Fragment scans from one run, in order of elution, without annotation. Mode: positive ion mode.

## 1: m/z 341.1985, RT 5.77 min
M/Z                 Relative intensity
=======================================
84.9252             8
95.0157             5
107.0570            8
109.0296            6
121.0743            9
126.9826            6
131.0606            5
135.0527            5
143.0563            6
145.9439            8
149.0731            10
156.9985            5
169.0789            5
181.9679            6
227.0874            5
231.1166            7
300.1874            5
302.2325            5
339.1805            21
341.1985            100

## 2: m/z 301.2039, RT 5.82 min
M/Z                 Relative intensity
=======================================
81.0353             33
91.0222             43
93.0376             33
95.0179             32
95.0535             55
97.0338             22
105.0396            67
107.0544            73
109.0354            26
109.0702            35
119.0565            79
121.0358            25
121.0731            64
131.0581            50
133.0752            70
135.0909            46
137.0693            26
143.0596            46
144.0681            24
145.0752            91
147.0918            54
149.0697            23
157.0766            100
159.0925            100
161.0716            46
161.1095            23
163.0880            42
169.0779            40
171.0943            59
173.1110            51
175.0895            42
185.1107            35
187.0927            30
187.1255            45
189.1062            30
267.1993            25

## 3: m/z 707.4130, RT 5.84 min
M/Z                 Relative intensity
=======================================
137.0688            11
229.1035            11
231.1238            15
243.1214            10
247.1116            13
249.0959            10
277.1336            10
291.1375            11
317.1982            12
319.1382            11
327.1829            14
341.1993            13
343.1806            18
343.2149            28
345.1880            15
355.1765            15
357.1980            11
359.1450            9
359.2113            28
369.1582            10
371.1734            27
371.2123            16
372.1745            14
373.1883            38
375.2036            17
385.1565            12
387.1682            63
389.1835            60
390.1957            12
391.1632            20
391.1944            31
405.1863            10
661.4097            10
691.3961            10
705.3969            75
707.4119            100

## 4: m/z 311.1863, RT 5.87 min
M/Z                 Relative intensity
=======================================
105.0390            15
109.0718            5
120.0593            5
125.0699            5
129.0429            7
131.0584            8
132.9025            6
141.0453            6
142.9760            6
147.0561            6
157.0765            6
159.0562            5
161.0712            5
163.0841            8
171.0949            7
175.0524            5
177.1069            6
188.8968            5
199.0882            6
212.2186            8
268.2841            22
269.2979            6
311.1859            100

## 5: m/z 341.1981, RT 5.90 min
M/Z                 Relative intensity
=======================================
84.9258             7
91.0210             4
93.0346             3
105.0406            4
111.0488            3
119.0576            4
143.0615            3
145.0785            3
145.9456            3
161.0755            3
171.0924            3
177.1397            3
179.0840            3
187.1282            3
203.0886            5
231.1142            6
273.1008            3
281.1332            3
285.2087            5
339.1816            32
341.1985            100

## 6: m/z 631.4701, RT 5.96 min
M/Z                 Relative intensity
=======================================
306.1985            7
315.2039            5
325.1730            6
327.2188            100
328.2220            24
343.1845            17
361.1959            7
611.4135            5

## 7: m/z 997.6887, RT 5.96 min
M/Z                 Relative intensity
=======================================
371.1811            47
372.1846            11
389.1924            59
390.1960            14
407.2037            63
408.2074            15
425.2148            14
693.4422            100
694.4454            47
695.4482            12

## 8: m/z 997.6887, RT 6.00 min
M/Z                 Relative intensity
=======================================
371.1812            63
372.1845            14
389.1925            77
390.1963            17
407.2039            76
408.2075            18
425.2155            16
693.4424            100
694.4459            45
695.4481            11

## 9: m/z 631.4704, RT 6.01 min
M/Z                 Relative intensity
=======================================
306.1982            4
327.2186            100
328.2221            23
343.1841            13
361.1966            6

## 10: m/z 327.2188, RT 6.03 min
M/Z                 Relative intensity
=======================================
83.0529             4
93.0380             4
105.0390            4
107.0580            4
109.0705            4
121.0363            4
121.0734            5
131.0587            4
133.0730            7
135.0893            7
145.0741            4
147.0946            8
150.0783            5
156.0699            7
157.0771            11
159.1009            7
161.0732            4
163.1215            4
165.0693            4
170.0837            4
173.1099            5
183.0970            5
185.1117            10
186.0317            4
187.1272            6
190.0914            5
195.0957            5
198.1132            5
199.1327            6
227.1674            4
230.1027            4
269.2134            6
298.0125            4
310.2957            4
325.2030            14
327.2177            100

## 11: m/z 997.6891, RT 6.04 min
M/Z                 Relative intensity
=======================================
269.2110            5
371.1815            59
372.1856            11
389.1925            62
390.1951            15
407.2039            73
408.2066            17
409.2073            5
425.2147            18
693.4418            100
694.4454            49
695.4434            12

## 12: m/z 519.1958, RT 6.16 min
M/Z                 Relative intensity
=======================================
271.0824            1
289.0924            1
371.1747            17
372.1781            4
519.1961            100

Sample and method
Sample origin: Sarcophyton glaucum
Mass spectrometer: maXis
Setting: marine, 5-30 m depth
Method: C18 reverse phase, ESI positive, maXis
Material: soft coral, dried
Extract: dichloromethane-methanol (1:1)
Title: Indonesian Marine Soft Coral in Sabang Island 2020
